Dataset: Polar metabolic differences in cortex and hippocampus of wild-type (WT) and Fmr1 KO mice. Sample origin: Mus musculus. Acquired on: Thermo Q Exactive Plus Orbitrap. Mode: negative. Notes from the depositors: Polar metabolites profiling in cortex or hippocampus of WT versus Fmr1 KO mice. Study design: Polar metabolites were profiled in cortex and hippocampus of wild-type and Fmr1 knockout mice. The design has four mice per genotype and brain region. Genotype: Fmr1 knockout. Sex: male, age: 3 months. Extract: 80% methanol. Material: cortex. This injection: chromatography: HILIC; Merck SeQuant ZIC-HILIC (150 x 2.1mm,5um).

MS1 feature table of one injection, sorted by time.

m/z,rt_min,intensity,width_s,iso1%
78.955,8.11,7.9e4,23,-
93.044,8.11,5.1e4,13,-
299.105,8.11,4.8e4,7,-
467.056,8.11,4.4e4,27,-
346.127,8.11,6.7e4,7,-
346.009,8.11,6.3e4,10,-
90.043,8.13,1.4e5,9,-
188.020,8.13,1.3e5,14,-
159.065,8.13,1.2e5,33,-
168.042,8.13,5.8e4,13,-
190.017,8.13,5.3e4,11,-
116.034,8.13,4.8e4,14,-
174.040,8.13,4.4e4,23,-
232.102,8.13,3.8e4,17,-
349.063,8.14,1.3e5,21,-
239.067,8.14,6.0e4,11,-
561.245,8.14,3.5e4,10,-
144.001,8.16,2.4e5,31,-
297.108,8.16,1.3e5,10,-
134.864,8.16,1.1e5,30,-
132.065,8.16,7.2e4,14,-
690.317,8.16,6.6e4,9,-
159.102,8.16,5.4e4,98,-
215.032,8.16,4.4e4,16,-
408.012,8.16,3.4e4,18,-
696.126,8.16,3.2e4,23,-
428.178,8.16,2.9e4,5,-
187.097,8.18,3.0e5,38,-
559.248,8.18,1.0e5,7,26
649.304,8.18,6.3e4,9,-
609.198,8.18,6.2e4,16,32
739.265,8.18,5.9e4,14,-
185.117,8.18,5.7e4,63,-
318.076,8.18,4.2e4,11,-
518.235,8.18,4.0e4,7,-
213.149,8.18,2.9e4,6,-
152.043,8.20,2.6e5,18,-
121.040,8.20,2.5e5,118,-
97.027,8.20,1.7e5,16,-
558.065,8.20,1.5e5,11,20
